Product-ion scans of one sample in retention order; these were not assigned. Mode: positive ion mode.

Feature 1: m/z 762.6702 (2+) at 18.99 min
Mass	relative abundance
105.070	100
117.069	27
122.096	27
131.085	33
184.073	38
372.327	30
382.308	26
384.324	97
385.328	34
386.333	20
399.335	27
401.351	59
402.356	22
417.347	52

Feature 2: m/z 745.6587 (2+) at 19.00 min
Mass	relative abundance
60.081	16
105.070	63
106.073	16
117.070	21
131.085	22
355.300	15
384.325	100
385.329	55
386.341	50
387.345	69
401.354	71
402.356	35
404.371	13
665.593	15

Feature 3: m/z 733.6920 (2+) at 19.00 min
Mass	relative abundance
105.070	56
106.073	28
117.070	19
131.085	23
384.325	74
385.328	100
386.333	34
387.343	72
388.349	54
389.350	22
401.352	39
402.356	65
403.360	17
666.594	28

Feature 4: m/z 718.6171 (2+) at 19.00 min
Mass	relative abundance
105.070	100
106.073	28
117.070	19
131.085	25
373.327	16
383.313	15
384.325	48
385.328	74
386.336	21
387.345	33
388.346	24
401.351	17
402.358	16
542.564	17

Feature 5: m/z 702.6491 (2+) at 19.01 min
Mass	relative abundance
105.070	42
117.070	18
122.096	7
131.085	29
145.101	11
355.300	11
356.303	11
358.310	32
375.336	9
384.326	93
385.329	100
401.352	41
402.355	42
666.600	12

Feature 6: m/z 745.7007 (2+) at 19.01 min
Mass	relative abundance
60.081	13
105.070	45
131.085	20
145.101	13
355.298	14
384.325	100
385.329	38
386.341	43
387.345	53
401.353	60
402.354	20
403.367	11
404.370	14
665.594	13

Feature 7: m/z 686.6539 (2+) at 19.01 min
Mass	relative abundance
105.070	92
106.073	15
117.070	13
122.096	11
131.086	15
358.310	11
384.326	32
385.329	51
386.341	81
387.344	100
401.352	12
402.355	16
403.367	12
404.371	11

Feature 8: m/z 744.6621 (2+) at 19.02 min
Mass	relative abundance
59.060	8
60.081	16
105.070	55
117.070	10
122.096	10
131.085	11
355.299	12
384.325	85
386.341	100
399.335	8
400.357	9
401.352	39
403.368	19
667.611	10

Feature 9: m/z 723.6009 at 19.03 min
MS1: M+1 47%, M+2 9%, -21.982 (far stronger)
Mass	relative abundance
62.959	2
147.069	2
215.124	4
275.211	2
327.778	3
487.401	2
697.540	3
723.599	100

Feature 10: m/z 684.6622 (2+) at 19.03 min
Mass	relative abundance
100.112	33
105.070	68
117.070	25
131.085	23
381.381	18
382.387	44
383.387	41
384.325	100
384.390	16
385.329	87
386.340	31
401.350	27
402.355	25
648.637	55

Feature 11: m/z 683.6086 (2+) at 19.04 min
Mass	relative abundance
100.112	61
101.115	21
105.070	26
117.070	16
117.138	12
131.085	23
365.360	21
366.363	16
381.383	43
382.386	97
383.389	68
384.325	90
401.350	27
647.635	100

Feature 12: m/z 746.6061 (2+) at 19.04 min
Mass	relative abundance
105.070	20
117.070	10
122.096	3
131.085	13
145.101	6
173.132	3
184.073	7
187.148	3
201.164	3
355.299	13
367.298	5
384.325	100
401.352	57
665.597	17

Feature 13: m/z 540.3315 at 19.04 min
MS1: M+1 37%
Mass	relative abundance
81.756	88
107.871	83
109.490	87
139.756	88
148.532	99
272.606	84
272.883	87
412.006	100

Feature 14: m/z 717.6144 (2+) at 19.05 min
Mass	relative abundance
105.070	100
117.070	13
122.096	17
131.086	24
372.325	19
382.309	21
384.325	83
385.328	37
386.341	38
387.344	54
399.337	17
401.353	38
402.355	15
417.347	17

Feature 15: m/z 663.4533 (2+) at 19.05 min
Mass	relative abundance
57.070	5
100.112	29
117.138	5
364.356	16
381.384	47
383.140	17
439.202	47
495.265	100
551.328	42
598.017	4
607.390	8
645.627	17
667.848	4
675.320	4

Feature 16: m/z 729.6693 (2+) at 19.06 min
Mass	relative abundance
105.070	61
117.070	25
122.096	9
131.085	35
145.101	12
355.297	13
384.326	100
385.329	47
386.342	31
401.351	49
402.356	19
412.356	56
429.382	21
666.594	8

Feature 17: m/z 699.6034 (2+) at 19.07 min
Mass	relative abundance
105.070	95
117.070	19
122.097	16
131.085	26
355.296	13
382.311	25
384.325	100
399.336	29
400.356	35
401.351	37
417.348	14
573.836	11
663.579	13
664.644	11

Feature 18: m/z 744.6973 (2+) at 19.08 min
Mass	relative abundance
59.060	7
60.081	13
105.070	51
117.070	10
122.096	8
131.086	13
355.302	11
384.326	76
386.341	100
399.337	9
400.361	12
401.351	37
403.367	23
667.608	8

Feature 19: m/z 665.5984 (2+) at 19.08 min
Mass	relative abundance
55.054	2
71.086	1
83.085	5
95.086	2
100.112	97
117.069	1
117.138	21
294.281	2
364.357	25
366.373	25
381.383	91
383.399	100
384.327	3
647.644	63

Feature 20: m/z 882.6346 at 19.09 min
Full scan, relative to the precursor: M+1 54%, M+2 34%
Mass	relative abundance
86.096	6
88.935	2
102.963	2
181.026	2
184.073	100
208.998	2
214.876	2
271.012	2
271.759	2
521.788	3

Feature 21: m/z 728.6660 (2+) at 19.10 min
Mass	relative abundance
91.998	6
105.070	29
117.070	10
122.096	7
131.086	16
145.101	5
355.298	15
367.298	4
383.392	4
384.325	100
386.343	16
401.353	56
647.635	6
665.597	10

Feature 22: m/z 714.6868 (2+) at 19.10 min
Mass	relative abundance
74.096	3
91.992	4
105.070	59
106.073	7
122.096	9
131.085	6
384.325	16
385.328	12
386.341	100
387.345	4
401.351	3
403.369	14
414.372	18
415.375	22

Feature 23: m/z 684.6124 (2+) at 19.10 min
Mass	relative abundance
100.112	38
101.115	22
105.070	70
117.070	22
131.085	44
358.309	23
382.386	48
383.391	55
384.324	90
384.392	27
385.329	100
386.339	26
402.354	26
648.638	81

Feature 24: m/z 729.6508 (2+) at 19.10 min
Mass	relative abundance
105.070	53
117.070	22
131.086	27
145.101	10
355.299	14
384.325	100
385.329	37
386.341	27
401.352	46
402.355	18
403.369	11
412.356	51
429.382	20
666.600	9

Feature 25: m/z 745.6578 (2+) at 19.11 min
Mass	relative abundance
105.070	54
117.070	12
131.085	18
145.101	9
355.298	14
384.325	100
385.328	36
386.342	42
387.344	57
401.354	54
402.355	19
403.366	12
404.369	14
665.599	8

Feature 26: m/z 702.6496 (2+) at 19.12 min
Mass	relative abundance
105.070	45
106.073	6
117.070	24
131.085	28
145.101	11
355.298	16
356.302	16
358.310	29
375.336	7
384.325	88
385.329	100
401.352	39
402.355	46
666.600	10

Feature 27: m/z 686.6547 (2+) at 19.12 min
Mass	relative abundance
105.070	90
106.073	18
117.070	13
122.096	9
131.085	16
358.310	23
384.325	33
385.329	55
386.341	100
387.344	100
401.352	10
402.356	16
403.368	15
404.371	15

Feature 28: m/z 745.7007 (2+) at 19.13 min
Mass	relative abundance
60.081	11
105.070	50
117.070	9
122.096	10
131.086	16
355.299	13
384.325	100
385.328	46
386.341	43
387.344	51
401.352	59
402.355	18
404.371	16
665.596	13

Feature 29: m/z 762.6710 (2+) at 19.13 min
Mass	relative abundance
60.056	14
105.070	75
117.069	14
131.085	16
184.074	49
355.298	19
372.325	25
382.312	23
384.326	100
385.327	25
400.321	19
401.351	51
402.355	18
417.346	45

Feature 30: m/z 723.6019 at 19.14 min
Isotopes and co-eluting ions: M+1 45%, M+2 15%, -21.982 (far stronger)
Mass	relative abundance
59.060	3
151.085	2
474.869	2
486.722	3
661.373	3
723.599	100

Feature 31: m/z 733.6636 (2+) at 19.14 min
Mass	relative abundance
105.070	44
106.073	16
131.086	17
356.302	15
384.325	63
385.328	100
386.333	30
387.342	45
388.346	39
389.352	20
401.352	32
402.355	47
404.370	16
666.599	20

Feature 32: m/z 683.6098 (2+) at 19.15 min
Mass	relative abundance
100.112	71
101.115	18
105.070	29
117.070	17
117.139	15
131.085	21
365.360	20
366.363	13
381.383	43
382.387	90
383.390	62
384.325	97
401.352	29
647.635	100

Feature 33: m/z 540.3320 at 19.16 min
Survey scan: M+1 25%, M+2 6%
Mass	relative abundance
69.012	52
91.998	100
94.054	50
101.060	61
134.860	54
271.780	70
354.859	58
356.675	65
369.949	57
438.394	64
503.275	64

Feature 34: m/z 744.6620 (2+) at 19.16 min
Mass	relative abundance
59.060	8
60.081	14
105.070	55
117.070	8
122.096	10
131.086	12
355.299	10
382.309	9
384.326	69
386.341	100
400.356	10
401.351	38
403.366	24
667.611	11

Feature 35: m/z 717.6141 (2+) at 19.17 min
Mass	relative abundance
105.070	100
117.070	17
122.096	20
131.085	23
372.325	19
382.309	20
384.325	87
385.329	39
386.340	56
387.344	73
399.337	15
401.353	39
402.354	15
417.345	14

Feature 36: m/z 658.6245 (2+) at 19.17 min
Mass	relative abundance
105.070	84
106.073	8
117.069	6
122.096	8
131.086	7
358.310	100
359.313	47
375.336	15
376.339	6
384.325	13
385.329	23
386.341	60
402.354	8
403.368	9

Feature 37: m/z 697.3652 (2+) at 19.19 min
Mass	relative abundance
57.070	19
84.976	15
95.085	27
97.100	25
100.112	66
164.774	16
266.132	17
364.357	20
380.353	18
381.381	100
397.378	45
485.702	17
643.615	19
661.628	21

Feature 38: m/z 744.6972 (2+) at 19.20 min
Mass	relative abundance
59.060	11
60.081	14
105.070	56
117.070	10
122.096	10
131.086	14
355.299	14
384.325	92
386.341	100
399.337	7
400.358	11
401.352	42
403.367	29
667.609	10

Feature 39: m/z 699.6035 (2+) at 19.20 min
Mass	relative abundance
58.065	30
59.060	23
105.070	100
117.070	15
131.086	25
214.870	12
382.309	52
384.325	95
386.340	14
387.344	12
399.338	26
400.356	38
401.351	47
417.346	13

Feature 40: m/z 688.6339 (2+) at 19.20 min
Mass	relative abundance
105.070	100
106.073	47
122.096	14
358.310	67
359.313	70
360.315	42
375.335	12
376.339	13
384.325	19
386.338	37
387.344	90
388.348	78
404.370	20
405.375	12

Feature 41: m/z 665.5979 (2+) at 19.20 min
Mass	relative abundance
55.054	1
83.085	5
95.085	1
100.112	97
105.070	1
117.138	20
267.267	2
364.314	2
364.357	27
366.372	25
381.383	97
383.399	100
384.324	4
647.644	64

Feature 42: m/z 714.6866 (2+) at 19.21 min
Mass	relative abundance
74.096	36
105.070	71
106.073	4
117.070	5
122.096	9
131.085	4
384.325	14
385.330	10
386.341	100
387.344	4
402.355	5
403.367	16
414.373	17
415.377	18

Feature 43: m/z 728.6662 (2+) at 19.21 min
Mass	relative abundance
105.070	34
117.070	16
122.096	6
131.085	14
145.101	7
201.163	6
355.299	15
367.301	8
384.326	100
386.340	23
401.351	44
403.370	4
647.632	8
665.591	12

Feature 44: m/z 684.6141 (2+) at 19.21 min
Mass	relative abundance
100.112	26
105.070	100
117.070	21
131.085	28
356.302	17
358.309	58
382.386	43
383.389	38
384.325	75
385.329	84
386.341	86
401.352	20
402.356	25
648.638	47

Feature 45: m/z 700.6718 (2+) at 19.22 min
Mass	relative abundance
59.061	6
60.081	24
105.070	81
117.070	6
122.096	9
131.086	11
358.310	71
375.337	14
384.326	23
385.328	13
386.341	100
401.357	8
402.353	7
403.368	21

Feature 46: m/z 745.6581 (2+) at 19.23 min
Mass	relative abundance
60.081	19
105.070	74
117.070	13
131.085	24
355.297	17
384.326	100
385.328	55
386.341	48
387.344	54
401.354	63
402.357	28
403.367	16
404.371	12
665.597	17

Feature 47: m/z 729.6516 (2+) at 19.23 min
Mass	relative abundance
91.998	11
105.070	57
117.070	21
131.085	37
145.101	17
355.298	12
384.326	100
385.328	39
386.342	36
387.344	10
401.351	50
402.354	20
412.357	54
429.382	27

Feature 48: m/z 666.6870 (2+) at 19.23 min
Mass	relative abundance
100.112	100
101.115	15
117.138	24
355.367	19
364.356	9
365.360	12
366.372	13
367.376	12
381.383	44
382.387	55
383.399	58
384.402	56
621.629	16
648.648	66

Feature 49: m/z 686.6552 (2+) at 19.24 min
Mass	relative abundance
105.070	79
106.073	6
117.070	4
122.096	9
131.085	4
358.309	68
375.337	13
384.325	11
385.329	16
386.341	100
387.344	29
402.355	5
403.368	14
404.370	5

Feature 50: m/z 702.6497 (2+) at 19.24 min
Mass	relative abundance
105.070	49
106.073	7
117.070	20
131.085	30
132.089	7
145.101	11
355.298	13
356.302	15
358.309	31
384.326	83
385.329	100
401.352	39
402.355	47
666.598	10

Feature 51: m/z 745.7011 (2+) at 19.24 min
Mass	relative abundance
105.070	42
117.069	14
122.096	12
131.085	13
355.298	11
384.326	100
385.328	43
386.341	34
387.344	45
401.352	52
402.356	14
403.368	11
665.597	13
668.609	10

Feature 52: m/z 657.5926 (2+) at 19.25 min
Mass	relative abundance
105.070	56
117.070	8
122.096	5
131.085	10
145.101	4
173.132	2
187.148	3
355.297	7
358.310	100
367.299	2
375.336	18
384.325	52
401.352	16
639.582	3

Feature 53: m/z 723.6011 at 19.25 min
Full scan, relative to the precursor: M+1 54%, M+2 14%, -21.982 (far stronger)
Mass	relative abundance
59.049	2
59.061	2
153.041	2
220.960	2
272.306	2
379.946	2
489.382	2
495.267	2
558.059	2
566.907	2
723.600	100

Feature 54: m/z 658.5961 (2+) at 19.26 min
Mass	relative abundance
105.070	91
106.073	3
117.070	3
122.096	12
131.085	4
358.310	100
359.313	20
375.336	15
376.340	3
384.326	6
385.329	10
386.341	86
402.355	3
403.368	13

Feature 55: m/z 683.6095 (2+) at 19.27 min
Mass	relative abundance
100.112	67
101.115	21
105.070	31
117.070	16
131.085	23
355.299	15
365.360	26
366.363	14
381.383	47
382.386	98
383.390	68
384.325	100
401.352	29
647.635	92

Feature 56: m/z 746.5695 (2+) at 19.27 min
Mass	relative abundance
81.070	3
95.086	3
105.070	17
117.070	11
131.085	16
145.101	6
173.132	3
184.073	3
355.299	14
367.299	5
384.325	100
401.352	55
605.550	5
665.596	15

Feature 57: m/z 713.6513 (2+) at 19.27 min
Mass	relative abundance
105.070	89
117.070	12
122.096	8
131.085	12
355.298	8
384.325	62
385.328	13
386.341	33
387.345	31
401.354	17
402.356	7
412.359	7
414.372	100
431.399	13

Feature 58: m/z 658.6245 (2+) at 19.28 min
Mass	relative abundance
105.070	85
106.073	4
117.070	3
122.097	9
131.086	4
358.310	100
359.313	26
375.336	15
376.340	4
384.324	10
385.329	12
386.341	73
402.354	4
403.367	12

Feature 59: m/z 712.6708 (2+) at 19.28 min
Mass	relative abundance
105.070	57
108.412	4
114.117	4
117.070	9
122.096	8
131.085	11
195.317	4
248.043	4
355.298	6
384.325	59
386.341	100
401.350	21
403.367	19
667.609	5

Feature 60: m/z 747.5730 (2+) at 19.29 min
Mass	relative abundance
95.085	6
105.070	25
117.070	18
131.085	19
132.089	5
145.101	7
355.300	12
356.302	16
384.325	87
385.329	100
401.352	47
402.355	60
606.552	13
666.601	25

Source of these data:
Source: Homo sapiens
Instrument: Thermo Q Exactive Orbitrap
Genotype: wild type
Treatment: 13C3 serine tracer
Time: 24 hours
Method: reversed phase C30, positive mode
Strain: A549
Material: lung cancer cells
Project: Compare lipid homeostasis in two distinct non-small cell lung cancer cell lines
